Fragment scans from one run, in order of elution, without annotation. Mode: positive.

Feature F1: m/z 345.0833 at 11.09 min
{"m_z": [330.0738, 312.0612, 284.0680, 331.0718, 313.0637, 285.0767, 329.0622, 315.0467, 313.1145, 269.0482],
 "intensity": [100, 73, 46, 17, 13, 7, 6, 5, 3, 3]}

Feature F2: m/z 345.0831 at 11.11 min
{"m_z": [330.0739, 312.0630, 284.0682, 331.0776, 313.0659, 285.0679, 329.0674, 332.0775, 315.0496],
 "intensity": [100, 87, 35, 15, 15, 5, 3, 3, 3]}

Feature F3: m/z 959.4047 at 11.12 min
{"m_z": [337.2389, 483.2965, 301.2162, 484.3072, 325.0894, 338.2407, 302.2268, 477.1652, 164.0370, 255.2041, 283.2115, 447.2495, 153.0753, 163.0591],
 "intensity": [100, 40, 36, 22, 22, 22, 11, 9, 7, 7, 6, 6, 6, 6]}

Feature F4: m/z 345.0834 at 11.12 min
{"m_z": [330.0735, 312.0628, 284.0681, 331.0763, 313.0656, 285.0724, 315.0499, 314.0691, 332.0787],
 "intensity": [100, 95, 40, 18, 15, 7, 5, 3, 3]}

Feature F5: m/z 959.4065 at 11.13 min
{"m_z": [337.2370, 483.2934, 325.0900, 301.2152, 338.2339, 484.2972, 302.2211, 302.2671, 459.1443, 129.0645, 191.1017],
 "intensity": [100, 42, 28, 25, 22, 10, 8, 6, 6, 5, 5]}

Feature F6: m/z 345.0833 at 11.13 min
{"m_z": [330.0736, 312.0629, 284.0677, 331.0768, 313.0672, 315.0495, 285.0705, 329.0692],
 "intensity": [100, 89, 37, 17, 14, 5, 5, 4]}

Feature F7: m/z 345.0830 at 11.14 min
{"m_z": [330.0739, 312.0631, 284.0680, 331.0760, 313.0652, 285.0704, 315.0527, 329.0648],
 "intensity": [100, 88, 36, 18, 14, 6, 4, 3]}

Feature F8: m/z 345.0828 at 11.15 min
{"m_z": [330.0731, 312.0629, 284.0689, 331.0751, 313.0663, 285.0713, 329.0675, 315.0506],
 "intensity": [100, 87, 38, 18, 16, 5, 4, 4]}

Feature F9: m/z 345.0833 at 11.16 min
{"m_z": [330.0727, 312.0632, 284.0673, 331.0752, 313.0648, 285.0711, 329.0633, 332.0760, 315.0539],
 "intensity": [100, 88, 36, 17, 16, 6, 4, 3, 3]}

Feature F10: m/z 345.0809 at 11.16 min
{"m_z": [330.0727, 312.0625, 284.0665, 313.0656, 331.0772, 285.0681, 315.0508, 329.0715],
 "intensity": [100, 82, 40, 15, 14, 5, 4, 3]}

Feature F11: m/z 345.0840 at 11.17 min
{"m_z": [330.0725, 312.0626, 284.0680, 313.0650, 331.0740, 285.0738, 315.0469, 329.0663, 332.0753],
 "intensity": [100, 83, 39, 15, 15, 5, 5, 4, 3]}

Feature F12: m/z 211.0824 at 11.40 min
{"m_z": [178.0648, 137.0607, 165.0896, 163.0382, 178.1252, 123.0467, 71.0492, 166.0918, 124.0571, 93.0660, 193.0905, 108.0488, 179.0629, 125.0587],
 "intensity": [100, 28, 18, 13, 10, 10, 9, 8, 8, 8, 6, 5, 5, 5]}

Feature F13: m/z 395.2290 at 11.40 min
{"m_z": [299.2018, 341.2088, 281.1898, 253.1963, 271.2044, 183.1186, 171.1151, 197.1310, 331.2236, 215.1068, 145.0988, 173.1306, 225.1260, 131.0849],
 "intensity": [100, 89, 80, 66, 61, 59, 57, 55, 49, 44, 39, 35, 34, 34]}

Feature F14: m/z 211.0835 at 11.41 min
{"m_z": [178.0623, 137.0580, 165.0918, 163.0388, 179.0733, 135.0438, 193.0908, 107.0478, 123.0423, 124.0517, 71.0470, 95.0493, 108.0482, 166.0890],
 "intensity": [100, 23, 17, 16, 15, 7, 7, 7, 7, 6, 6, 5, 5, 5]}

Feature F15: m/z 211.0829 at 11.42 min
{"m_z": [178.0616, 137.0604, 165.0894, 163.0371, 123.0429, 179.0621, 177.0564, 141.0555, 109.0623, 161.0641, 193.0871, 151.0368, 139.0376, 123.0742],
 "intensity": [100, 33, 22, 18, 17, 13, 9, 9, 8, 7, 6, 6, 6, 5]}

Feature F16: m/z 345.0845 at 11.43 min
{"m_z": [284.0655, 315.0518, 329.0662, 330.0693, 299.0573, 312.0646, 316.0506, 285.0709, 256.0761, 300.0637, 301.0735, 287.0550, 313.0757, 143.0843],
 "intensity": [100, 51, 38, 35, 33, 29, 16, 15, 12, 11, 10, 9, 8, 7]}

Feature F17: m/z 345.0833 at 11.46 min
{"m_z": [284.0700, 315.0474, 299.0569, 330.0750, 329.0657, 312.0633, 300.0602, 285.0739, 301.0713, 316.0503, 311.0613, 287.0585, 256.0736, 255.0640],
 "intensity": [100, 75, 54, 44, 40, 38, 29, 25, 23, 19, 14, 12, 12, 10]}

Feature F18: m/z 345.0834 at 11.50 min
{"m_z": [284.0692, 315.0496, 299.0569, 330.0677, 329.0690, 312.0609, 285.0761, 301.0780, 316.0528, 300.0702, 311.0614, 287.0573, 283.0576, 313.0649],
 "intensity": [100, 74, 52, 42, 38, 29, 18, 17, 16, 11, 11, 9, 7, 5]}

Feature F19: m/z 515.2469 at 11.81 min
{"m_z": [163.0385, 299.1974, 164.0434, 253.1907, 187.1404, 217.1096, 459.0242, 281.1835, 317.2177, 243.1847, 300.2079, 439.1198, 479.2422, 181.0529],
 "intensity": [100, 17, 13, 8, 7, 6, 6, 6, 6, 6, 5, 5, 5, 5]}

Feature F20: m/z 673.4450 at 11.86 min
{"m_z": [301.2150, 319.2277, 337.2395, 302.2256, 335.2135, 283.2065, 320.2384, 300.1911, 273.2169, 336.2476, 157.0985, 255.2130, 335.3110, 338.2499],
 "intensity": [100, 49, 30, 15, 12, 11, 7, 6, 6, 6, 6, 6, 5, 5]}

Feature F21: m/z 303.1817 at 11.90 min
{"m_z": [227.1436, 199.1496, 239.1786, 183.1176, 267.1759, 257.1905, 145.0994, 157.1013, 228.1454, 197.1323, 143.0833, 131.0869, 159.1264, 240.1854],
 "intensity": [100, 67, 46, 38, 28, 21, 20, 18, 18, 16, 15, 14, 13, 13]}

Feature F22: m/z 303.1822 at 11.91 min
{"m_z": [227.1435, 199.1487, 239.1779, 267.1733, 183.1174, 159.1156, 171.1168, 143.0833, 157.0985, 145.1018, 257.1876, 131.0853, 209.1325, 228.1475],
 "intensity": [100, 72, 52, 32, 28, 23, 22, 21, 19, 19, 19, 18, 18, 17]}

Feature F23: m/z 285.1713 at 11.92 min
{"m_z": [227.1419, 199.1487, 270.0520, 143.0857, 183.1173, 239.1762, 157.1019, 145.1038, 105.0694, 197.1317, 169.1007, 155.0845, 209.1343, 200.1525],
 "intensity": [100, 58, 50, 48, 37, 31, 30, 22, 20, 19, 17, 16, 16, 16]}

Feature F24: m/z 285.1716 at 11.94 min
{"m_z": [227.1436, 199.1487, 183.1181, 270.0525, 157.1024, 239.1774, 143.0843, 242.0566, 228.1437, 197.1351, 105.0690, 209.1314, 145.1003, 155.0886],
 "intensity": [100, 72, 53, 37, 29, 28, 27, 27, 26, 22, 19, 19, 17, 16]}

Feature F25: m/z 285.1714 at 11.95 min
{"m_z": [227.1431, 199.1488, 270.0531, 183.1165, 143.0878, 242.0586, 197.1322, 157.1042, 228.1427, 239.1798, 155.0822, 145.1029, 131.0860, 171.1181],
 "intensity": [100, 54, 40, 38, 37, 27, 24, 24, 22, 19, 19, 19, 17, 14]}

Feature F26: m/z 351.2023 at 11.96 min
{"m_z": [297.1832, 269.1884, 199.1121, 251.1766, 279.1758, 187.1095, 217.1228, 171.1176, 298.1914, 195.1173, 95.0841, 81.0700, 215.1047, 241.1198],
 "intensity": [100, 90, 74, 73, 56, 54, 52, 37, 33, 28, 25, 24, 20, 19]}

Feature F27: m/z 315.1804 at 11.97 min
{"m_z": [300.0630, 301.0677, 251.1741, 297.1853, 195.1166, 171.1159, 187.1104, 217.1196, 199.1162, 168.0046, 145.1023, 157.1008, 81.0689, 143.0857],
 "intensity": [100, 23, 16, 15, 12, 10, 9, 8, 7, 7, 7, 7, 7, 6]}

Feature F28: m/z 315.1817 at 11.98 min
{"m_z": [300.0623, 301.0668, 297.1854, 168.0030, 251.1807, 195.1169, 199.1142, 81.0701, 302.0733, 171.1183, 217.1223, 269.1888],
 "intensity": [100, 17, 5, 5, 5, 5, 5, 4, 4, 4, 3, 3]}

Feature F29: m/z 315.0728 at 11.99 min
{"m_z": [300.0623, 301.0658, 168.0070, 297.1872, 199.1099],
 "intensity": [100, 16, 4, 4, 3]}

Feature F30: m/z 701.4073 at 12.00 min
{"m_z": [297.1851, 351.2165, 315.1953, 352.2193, 298.1880, 316.1983, 333.2086, 269.1891],
 "intensity": [100, 92, 53, 20, 19, 11, 4, 3]}

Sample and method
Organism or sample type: Eremophila georgei
Instrument: micrOTOF-Q II
This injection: material: leaf extract; setting: eremean; phylogenetic clade: h12
Data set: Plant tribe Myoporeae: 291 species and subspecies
